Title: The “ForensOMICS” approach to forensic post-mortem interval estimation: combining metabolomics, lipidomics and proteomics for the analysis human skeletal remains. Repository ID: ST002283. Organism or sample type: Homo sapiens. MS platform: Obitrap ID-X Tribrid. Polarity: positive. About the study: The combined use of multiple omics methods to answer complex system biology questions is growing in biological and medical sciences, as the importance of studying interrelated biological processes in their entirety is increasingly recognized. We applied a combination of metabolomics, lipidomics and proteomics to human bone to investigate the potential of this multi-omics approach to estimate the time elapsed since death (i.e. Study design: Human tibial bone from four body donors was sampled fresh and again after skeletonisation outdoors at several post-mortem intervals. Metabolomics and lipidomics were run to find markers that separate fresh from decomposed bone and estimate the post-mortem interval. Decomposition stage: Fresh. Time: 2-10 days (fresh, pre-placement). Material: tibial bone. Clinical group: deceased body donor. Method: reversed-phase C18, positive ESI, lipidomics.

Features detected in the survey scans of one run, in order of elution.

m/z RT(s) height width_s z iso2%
910.783 776 7.9e5 11 - -
834.616 776 7.5e5 7 - -
1054.773 776 7.4e5 5 - -
929.579 776 6.3e5 3 - -
753.473 776 1.6e6 10 - -
797.498 776 1.4e6 8 - -
837.091 776 1.3e6 8 - -
897.732 776 9.0e5 7 - -
614.451 776 6.3e5 2 - -
844.086 777 3.5e6 8 2 -
924.642 777 1.4e6 12 - -
703.540 777 9.3e5 8 - -
1126.831 777 9.0e5 14 - -
958.877 777 8.0e5 11 - -
567.698 777 7.6e5 4 - -
820.515 777 7.3e5 4 - -
621.895 777 6.9e5 19 - -
954.153 778 7.8e5 11 - -
909.780 779 2.5e6 14 - -
923.745 779 9.1e5 14 1 -
820.739 780 2.6e6 5 1 -
898.785 780 2.5e6 3 1 -
822.754 780 2.4e6 6 1 -
956.863 780 2.0e6 8 1 -
583.745 780 9.5e5 7 - -
554.394 780 9.5e5 2 - -
596.714 780 7.3e5 14 - -
510.368 780 6.7e5 7 - -
866.809 783 2.0e6 10 - -
858.791 783 7.6e5 6 1 -
838.786 783 6.6e5 5 1 -
906.774 783 2.3e6 3 - -
933.791 783 1.6e6 9 1 -
905.758 783 1.0e6 4 - -
911.744 783 7.2e5 9 - -
681.142 785 7.7e5 5 - -
944.864 786 1.6e6 7 1 34
607.765 786 1.5e6 2 - -
534.388 786 1.2e6 5 - -
922.791 786 1.2e6 5 1 -
523.337 786 1.0e6 4 - -
519.712 786 8.2e5 20 - -
894.837 786 6.3e5 6 - -
895.773 787 3.9e6 7 1 23
921.789 787 1.3e6 6 - -
954.849 787 1.2e6 5 1 -
862.786 788 2.1e6 3 1 -
879.742 788 1.9e6 3 1 -
888.802 788 1.3e6 5 1 -
905.757 788 1.2e6 5 - -
920.855 788 1.2e6 6 - -
550.922 788 7.5e5 18 - -
869.757 788 1.9e6 10 1 34
680.807 788 7.4e5 10 - -
808.776 790 7.8e5 6 1 -
834.792 792 1.1e6 8 1 -
598.087 792 1.1e6 10 - -
860.807 792 1.1e6 5 1 -
708.513 792 7.2e5 9 1 -
903.131 792 6.9e5 6 - -
888.837 792 6.8e5 4 - -
880.753 794 2.5e6 3 - -
820.739 794 2.4e6 3 - -
879.744 794 2.2e6 3 - -
853.727 794 1.1e6 2 - -
1037.776 797 3.1e6 5 - -
907.774 797 2.9e6 2 1 -
928.832 797 2.8e6 2 1 -
905.758 797 2.7e6 2 1 -
881.756 797 2.7e6 2 1 -
432.282 797 2.7e6 2 - -
862.786 797 2.6e6 4 - -
1125.828 797 2.6e6 6 - -
612.762 797 2.0e6 3 - -
1184.846 797 2.0e6 6 - -
665.922 797 2.0e6 2 - -
853.726 797 2.0e6 2 1 -
469.362 797 1.8e6 3 - -
568.401 797 1.8e6 12 1 -
1053.771 797 1.7e6 2 - -
508.327 797 1.6e6 3 3 -
520.334 797 1.6e6 6 1 -
377.328 797 1.5e6 5 - -
666.133 797 1.3e6 4 - -
464.301 797 1.1e6 5 - -
538.012 797 1.0e6 8 - -
584.474 797 1.0e6 3 - -
514.392 797 1.0e6 6 - -
1012.193 797 9.6e5 3 - -
954.151 797 9.0e5 5 - -
601.472 797 8.5e5 2 - -
363.312 797 8.4e5 2 - -
862.674 797 7.7e5 3 - -
611.723 797 7.7e5 6 - -
555.355 797 7.3e5 8 - -
703.539 797 6.9e5 10 - -
672.492 797 6.4e5 3 - -
695.483 797 7.4e5 12 - -
935.805 798 3.3e6 6 1 22
1168.851 800 3.9e6 6 1 25
1008.741 800 3.1e6 5 - -
993.750 800 2.8e6 5 - -
1096.794 800 2.8e6 5 1 -
949.723 800 2.3e6 6 1 -
1140.820 800 2.2e6 3 1 -
928.833 800 2.1e6 3 - -
1185.849 800 1.4e6 5 1 -
833.640 800 1.3e6 5 - -
527.436 800 1.3e6 5 - -
931.637 800 1.1e6 3 - -
1126.832 800 1.1e6 8 - -
557.445 800 8.6e5 5 - -
651.791 800 8.3e5 5 - -
568.480 800 8.0e5 5 - -
1010.749 800 6.7e5 6 - -
925.763 802 1.1e6 9 - -
852.802 803 1.9e6 5 1 -
946.879 803 1.7e6 6 1 -
956.864 803 1.3e6 7 1 -
920.863 803 9.7e5 5 1 -
946.656 803 9.6e5 5 - -
897.209 803 9.3e5 3 - -
605.552 803 8.8e5 4 - -
912.555 803 8.8e5 3 - -
875.790 805 2.9e6 2 - -
905.760 806 1.8e6 6 - -
908.788 806 1.7e6 2 - -
934.807 806 1.6e6 2 - -
847.758 806 1.4e6 3 - -
891.783 806 1.1e6 6 - -
881.758 806 9.4e5 4 1 -
495.025 806 7.2e5 6 - -
926.766 806 7.9e5 10 - -
627.772 806 7.0e5 3 - -
538.347 806 6.4e5 8 - -
872.771 807 2.6e6 4 1 -
898.787 807 1.6e6 2 - -
820.740 807 1.5e6 4 - -
822.754 807 1.4e6 4 - -
928.833 807 8.8e5 7 - -
908.787 810 2.4e6 3 - -
901.805 810 1.7e6 3 - -
880.754 810 1.6e6 8 1 -
879.744 810 1.5e6 6 - -
850.785 810 1.4e6 2 - -
873.775 810 1.2e6 2 - -
1185.850 810 1.1e6 3 - -
860.807 810 7.2e5 6 1 -
918.849 816 2.2e6 6 1 25
892.833 816 2.1e6 6 1 22
596.713 816 9.5e5 32 - -
948.786 817 3.9e6 5 1 -
916.797 817 3.2e6 6 - -
782.651 817 3.0e6 6 - -
950.802 817 2.9e6 5 1 -
920.754 817 2.7e6 5 1 -
808.667 817 2.5e6 5 - -
946.771 817 2.4e6 5 - -
911.732 817 2.3e6 5 - -
889.768 817 2.2e6 6 - -
938.759 817 2.2e6 6 - -
862.750 817 2.1e6 6 - -
914.780 817 2.1e6 6 - -
853.728 817 2.0e6 4 1 -
852.725 817 1.8e6 6 - -
925.793 817 1.7e6 6 - -
792.672 817 1.5e6 5 - -
877.729 817 1.5e6 5 - -
909.716 817 1.4e6 6 - -
851.714 817 1.2e6 5 - -
903.746 817 1.2e6 6 - -
780.636 817 1.1e6 5 - -
928.833 818 3.6e6 3 1 -
1096.794 818 3.6e6 3 1 33
1140.820 818 3.4e6 3 1 -
746.564 818 2.5e6 5 - -
892.795 818 2.5e6 6 1 -
1185.850 818 2.5e6 2 - -
817.645 818 2.3e6 4 - -
1053.771 818 2.1e6 3 - -
926.815 818 1.9e6 5 - -
924.642 818 1.8e6 3 - -
818.725 818 1.7e6 6 - -
527.436 818 1.6e6 5 - -
910.125 818 1.5e6 3 - -
659.514 818 1.4e6 3 - -
571.461 818 1.4e6 3 - -
584.474 818 1.3e6 3 - -
960.822 818 1.3e6 5 - -
794.724 818 1.3e6 5 1 -
729.593 818 1.3e6 3 - -
859.104 818 1.3e6 3 - -
1170.857 818 1.2e6 3 - -
924.798 818 1.2e6 3 - -
766.656 818 1.1e6 6 - -
493.986 818 1.1e6 8 - -
932.138 818 1.1e6 2 - -
703.540 818 1.0e6 5 - -
685.566 818 1.0e6 3 - -
888.613 818 9.8e5 6 - -
